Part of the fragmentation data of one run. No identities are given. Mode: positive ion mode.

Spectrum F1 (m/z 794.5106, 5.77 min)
184.0731 19
185.0763 2
735.4418 2
792.5553 100

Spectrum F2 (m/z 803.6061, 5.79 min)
184.0734 28
341.3061 13
620.4701 4
627.5361 96
744.4670 4
803.6035 100

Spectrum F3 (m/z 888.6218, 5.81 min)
184.0735 3
341.3059 6
342.3092 5
627.5357 18
628.5391 100
669.4854 3
793.4792 2
830.5720 32
852.5544 12

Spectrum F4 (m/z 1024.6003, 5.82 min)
184.0731 8
341.3074 3
342.3088 3
627.5374 7
628.5397 45
830.5717 100
888.5682 11
1024.6023 23

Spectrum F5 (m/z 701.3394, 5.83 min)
184.0714 34
249.2623 5
264.2679 4
267.2660 26
285.2657 5
285.2752 6
395.3121 9
413.3254 70
529.3899 48
547.3954 100
561.3697 6
656.1729 6
681.4337 4
681.4729 83
681.5081 12
698.4634 14
698.5009 71
698.5660 4

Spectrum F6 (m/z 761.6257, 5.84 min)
184.0736 64
703.5760 17
756.5547 100

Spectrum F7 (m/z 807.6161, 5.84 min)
86.0980 3
124.9999 3
184.0731 100
185.0755 36
520.3404 3
521.3439 3
768.5573 7
801.5508 3
805.0209 21

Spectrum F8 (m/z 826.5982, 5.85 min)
184.0737 100
185.0764 17
768.5526 14
807.5758 71
808.5867 10
826.5976 71

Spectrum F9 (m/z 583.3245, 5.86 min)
109.0277 3
155.0090 42
195.0352 41
317.0607 17
341.3074 100
371.0551 10
389.0663 3
421.2704 19
429.3256 11
565.3087 17
565.3376 16
583.3262 64

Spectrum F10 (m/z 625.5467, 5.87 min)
155.0078 25
195.0378 31
267.2705 8
317.0632 4
341.3037 100
371.0548 18
389.0617 20
421.2724 25
429.3212 2
565.3167 35
565.3376 3
583.3265 68
583.3604 21
583.4984 5

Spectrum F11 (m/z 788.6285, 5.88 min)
184.0734 30
361.2743 9
647.5043 100
782.5715 19

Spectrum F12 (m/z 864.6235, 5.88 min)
184.0734 11
604.5389 4
647.5043 11
788.5264 10
788.6113 4
806.5713 100
864.6255 22

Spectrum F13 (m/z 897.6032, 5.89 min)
184.0734 11
604.5406 4
703.5776 10
806.5717 100
864.6264 15
897.6056 4

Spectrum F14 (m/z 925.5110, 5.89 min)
184.0744 4
604.5397 4
703.5772 27
806.5717 100
864.6243 14
897.5204 5
897.5987 8
925.5130 82

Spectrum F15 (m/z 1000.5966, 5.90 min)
184.0733 8
806.5714 100
925.5136 12
1000.6010 29

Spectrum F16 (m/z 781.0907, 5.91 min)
184.0732 52
587.0526 24
601.6187 2
603.2919 2
603.5342 100
721.4752 3
756.5605 2

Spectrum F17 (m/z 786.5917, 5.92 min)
184.0732 22
185.0757 4
186.0777 3
780.5596 2
781.5578 63
786.5897 100

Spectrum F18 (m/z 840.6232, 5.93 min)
184.0731 12
782.5689 100
818.5693 11
840.6196 22

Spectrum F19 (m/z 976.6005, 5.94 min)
184.0730 18
782.5689 100
880.5860 76
976.6002 31

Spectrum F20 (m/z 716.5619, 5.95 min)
147.1171 6
161.1325 7
175.1486 5
184.0734 30
189.1635 3
201.1648 3
215.1781 4
217.1952 2
243.2126 3
257.2262 2
259.2444 4
264.2688 5
273.2585 2
369.3532 100
518.4930 4
536.5073 5
698.5540 18
716.5586 74

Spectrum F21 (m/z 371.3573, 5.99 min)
95.0884 3
116.9681 13
148.1194 6
149.1277 3
159.0142 2
161.1303 5
162.1366 6
184.8543 4
195.0359 100
230.1971 3
245.2198 4
260.2434 3
268.9497 9
295.0001 3
310.9982 10
329.0079 13
353.0443 6
371.3585 83

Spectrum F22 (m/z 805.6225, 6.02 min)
184.0735 21
573.4865 1
595.4683 3
604.5430 1
622.4884 3
719.4645 3
746.4843 3
770.5680 7
776.5740 3
778.5381 19
787.6154 1
803.0709 1
805.6176 100

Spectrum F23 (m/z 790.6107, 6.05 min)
184.0727 40
369.3508 6
404.3891 3
549.4855 6
571.4709 16
596.4781 3
695.4603 12
720.4530 3
732.5549 76
733.5567 38
734.5572 4
735.5627 75
754.5373 100
779.5367 9
779.6045 32

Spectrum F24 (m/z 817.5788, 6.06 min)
184.0730 100
185.0753 10
478.3284 3
497.3425 4
550.3283 7
628.5464 4
629.5511 4
645.4773 7
673.5217 7
756.5519 8
769.4811 7
806.5724 35
806.6173 3
807.5758 79
814.5305 6
814.5771 38
814.6344 4
814.7087 3

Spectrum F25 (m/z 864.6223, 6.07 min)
184.0736 12
806.5714 100
807.5790 2
817.5958 3
854.5715 4
864.6261 14

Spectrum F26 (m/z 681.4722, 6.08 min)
119.0864 12
133.0653 1
413.3280 1
561.3799 2
629.5496 23
679.3201 1
681.4725 100

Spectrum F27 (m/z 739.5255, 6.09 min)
59.0639 4
413.3269 3
547.3990 4
556.5063 3
680.4952 4
681.4726 100
698.4986 28
739.5261 96

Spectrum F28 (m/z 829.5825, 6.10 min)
146.9817 3
184.0745 28
185.0772 9
186.0786 3
624.5050 9
645.4846 16
646.4895 84
769.4780 12
770.4825 100
808.5783 55
826.9300 6

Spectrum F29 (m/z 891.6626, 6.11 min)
86.0974 2
184.0728 4
624.5062 3
645.4839 5
646.4882 33
769.4775 3
770.4811 30
820.5860 7
829.5557 100
832.5850 3
833.5898 33
891.6578 91

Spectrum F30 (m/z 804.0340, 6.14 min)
125.0006 2
184.0740 100
478.3294 3
496.3419 5
526.3305 3
621.4865 4
745.4794 4
782.5715 23

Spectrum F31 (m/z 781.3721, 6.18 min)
146.9814 3
184.0734 100
478.3275 3
496.3414 4
502.3290 3
575.5034 4
576.5055 5
597.4840 5
598.4873 19
721.4772 5
722.4818 22
758.5694 27
779.0912 2

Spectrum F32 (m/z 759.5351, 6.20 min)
86.0973 5
124.9995 5
166.0616 3
184.0721 100
184.8568 9
184.9653 5
185.0742 43
496.3388 5
497.3428 6
503.3312 3
576.5063 4
757.1701 23

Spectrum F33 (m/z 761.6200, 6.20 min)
184.0730 100
185.0759 41
186.0776 27
187.0799 3
759.1707 6

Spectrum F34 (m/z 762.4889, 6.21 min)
184.0729 100
185.0762 44
186.0772 41
187.0801 9
760.1678 4
760.5771 5

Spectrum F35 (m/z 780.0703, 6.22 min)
579.5344 48
597.4837 3
623.5043 100
721.4765 6
764.5260 50

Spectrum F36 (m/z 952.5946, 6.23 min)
184.0726 14
758.5698 100
786.5850 10
792.5895 15
952.5998 25

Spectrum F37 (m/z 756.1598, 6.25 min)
184.0740 100

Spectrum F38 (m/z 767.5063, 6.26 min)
184.0742 44
185.0787 4
313.2761 3
579.5386 5
580.5413 19
581.5433 17
582.5469 45
624.5088 15
625.5139 16
626.5188 100
755.5814 8
756.5549 48
758.5722 93
759.5744 36
765.1551 2

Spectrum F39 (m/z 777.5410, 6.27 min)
184.0734 12
478.3307 17
502.3305 24
575.4998 5
575.5177 3
579.5325 3
580.5392 11
581.5425 9
582.5443 31
624.5146 11
625.5189 15
626.5189 67
737.4446 5
756.5560 14
758.5710 54
759.5748 25
766.5289 5
767.5439 100

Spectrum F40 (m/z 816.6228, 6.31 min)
184.0742 25
622.4882 3
746.4791 2
758.5697 100
784.5815 2
805.6219 58
816.6151 30

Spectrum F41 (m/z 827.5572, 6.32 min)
184.0739 11
504.3448 5
526.3326 5
758.5709 100
805.5609 3
805.6229 12
816.6142 31

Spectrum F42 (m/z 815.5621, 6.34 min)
184.0739 15
601.5231 4
623.5002 18
747.4919 19
806.5690 100

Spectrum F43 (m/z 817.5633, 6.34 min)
184.0733 12
502.3283 3
504.3435 3
601.5114 4
623.5009 15
676.5391 4
747.4938 15
758.5735 3
759.5690 42
806.5692 100
808.5887 2
815.5837 3
817.5682 6

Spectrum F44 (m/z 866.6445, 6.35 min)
184.0735 20
808.5852 100
820.5839 9
858.6010 52
866.6352 20

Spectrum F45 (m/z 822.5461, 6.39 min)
184.0739 55
185.0768 10
186.0785 3
763.4648 5
782.5699 100
819.9866 3

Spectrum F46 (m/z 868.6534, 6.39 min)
184.0739 16
185.0766 3
763.4678 2
782.5714 5
809.5854 4
810.5919 32
821.5966 2
822.5909 100
868.6425 20

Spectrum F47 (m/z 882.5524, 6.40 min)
184.0734 4
478.3260 1
502.3291 1
504.3468 1
528.3421 1
600.2953 1
601.5176 2
626.3138 1
763.4553 2
782.5675 2
809.5867 4
810.5917 33
821.5883 1
822.5906 36
868.6420 18
882.5530 100

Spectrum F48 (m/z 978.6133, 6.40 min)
184.0740 9
784.5845 100
882.5552 11
978.6147 31

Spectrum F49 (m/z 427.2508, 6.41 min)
164.9848 9
165.0913 4
179.0005 14
180.9814 6
194.9964 7
196.9748 3
197.0121 5
198.9922 4
210.9902 7
213.0079 5
214.9865 13
229.0018 8
247.0602 4
261.0792 3
265.0749 7
279.0875 3
347.1573 3
427.2527 100

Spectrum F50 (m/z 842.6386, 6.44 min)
184.0743 24
185.0775 3
784.5865 100
809.5893 15
842.6380 22

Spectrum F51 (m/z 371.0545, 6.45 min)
116.9682 7
184.8548 7
192.8955 3
195.0363 100
252.9546 3
268.9514 11
295.0037 3
310.9987 10
329.0065 20
353.0416 4
371.0544 83

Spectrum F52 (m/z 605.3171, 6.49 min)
117.0107 3
163.0119 4
180.9560 2
184.0737 2
198.9694 4
217.0188 10
343.1870 3
369.2086 67
411.0453 2
411.0590 5
441.2914 2
478.3347 51
479.3411 2
552.3425 2
575.2795 2
575.3073 28
605.3165 100

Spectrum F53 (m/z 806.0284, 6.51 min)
184.0726 11
185.0766 2
611.4991 8
734.5732 7
735.4938 9
736.5735 5
792.5891 33
794.5822 100

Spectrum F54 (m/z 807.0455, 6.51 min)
146.9809 2
184.0732 72
601.5196 3
611.5056 8
623.5013 14
625.5154 2
734.5652 6
735.4937 10
736.5743 6
746.4717 3
747.4914 18
748.5221 3
792.5882 32
794.5796 100
804.0204 4

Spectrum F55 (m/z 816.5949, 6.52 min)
184.0726 30
623.4972 6
747.4955 6
758.5687 27
792.5865 5
794.5841 13
806.5695 100
807.5680 5
807.6362 4
816.5908 86

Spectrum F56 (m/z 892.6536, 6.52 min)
184.0737 24
625.5093 4
647.4994 20
771.4994 21
771.5515 5
772.5834 14
806.5757 4
816.5934 3
830.5666 100
834.6010 100
884.5411 3
884.6137 60
892.6556 24

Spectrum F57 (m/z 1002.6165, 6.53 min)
184.0729 16
647.5034 5
771.4988 7
772.5869 3
808.5857 100
816.5837 2
830.5681 25
834.6001 56
884.6209 14
892.6575 9
1002.6111 33

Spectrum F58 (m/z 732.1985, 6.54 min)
184.0735 100
185.0768 6

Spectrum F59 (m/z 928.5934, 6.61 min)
184.0739 33
185.0768 4
734.5704 22
835.6069 100
928.5998 7

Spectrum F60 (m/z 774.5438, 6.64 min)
184.0735 18
185.0766 3
198.0892 2
385.2744 34
390.2764 16
508.2801 2
628.5365 4
633.5239 8
760.5856 2
769.5935 84
774.5533 100

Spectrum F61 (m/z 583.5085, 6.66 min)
163.0173 3
180.9588 3
279.2688 7
279.2830 7
313.2105 27
321.2097 45
339.2232 100
478.3317 80
479.3332 7
583.5105 79

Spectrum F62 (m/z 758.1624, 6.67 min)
184.0740 100
279.2696 2
321.2108 6
339.2233 7
478.3353 6
504.3394 2
551.5057 45
583.5074 10
692.5237 25
756.1761 5

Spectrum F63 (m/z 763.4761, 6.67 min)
184.0747 100
185.0774 33
186.0788 19
187.0816 2
761.1803 4
761.5897 16

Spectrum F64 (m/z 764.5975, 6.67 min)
184.0741 28
185.0775 12
186.0785 10
187.0814 2
579.5349 7
762.1771 1
762.5928 4
764.5983 100

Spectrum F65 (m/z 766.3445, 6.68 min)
184.0742 17
185.0774 7
186.0791 6
579.5372 9
625.5151 7
763.5941 34
764.5994 100

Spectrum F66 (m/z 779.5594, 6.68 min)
184.0748 8
478.3274 3
504.3425 3
577.5096 2
579.5344 9
581.5410 4
625.5217 14
763.5964 31
764.5976 100
765.6024 3
766.5738 40

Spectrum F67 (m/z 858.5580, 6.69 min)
184.0739 9
478.3300 3
504.3474 2
577.5221 3
602.3135 3
653.5403 4
673.5156 2
674.5192 8
675.5256 27
786.6022 10
794.6041 100
798.5242 12
799.5176 35
844.6237 23

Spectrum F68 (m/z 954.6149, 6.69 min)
184.0740 11
675.5239 5
760.5855 100
794.6086 4
799.5178 6
858.5848 40
954.6151 26

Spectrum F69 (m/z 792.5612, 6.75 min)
184.0730 64
651.5341 61
770.6134 2
771.6086 100

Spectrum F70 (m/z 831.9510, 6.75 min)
184.0728 10
651.5332 22
771.6108 11
792.5867 100

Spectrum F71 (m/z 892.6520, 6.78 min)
184.0728 5
506.3604 3
673.5175 13
797.5054 12
832.5722 2
834.6008 100
856.5803 59

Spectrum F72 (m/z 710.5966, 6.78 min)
264.2706 57
710.5937 100

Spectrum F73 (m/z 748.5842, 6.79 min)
184.0728 35
252.2742 2
264.2690 22
282.2771 3
518.5291 2
530.5262 3
548.5379 13
577.5199 73
587.5455 2
710.5898 43
718.5237 14
718.5585 18
728.5701 7
728.6127 3
748.5831 100

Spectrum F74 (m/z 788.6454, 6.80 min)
184.0730 100
185.0758 32
186.0776 14
786.1159 8
786.6044 7

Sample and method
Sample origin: Mus musculus
Treatment: control diet (maternal)
Material: plasma
Time: 10.5 months of age
Method: QTOF positive mode
Study: Metabolomics Workbench ST000779 - GNPS - Lipidomics pilot project for mice exposure to bisphenol A and high fat diets
Repository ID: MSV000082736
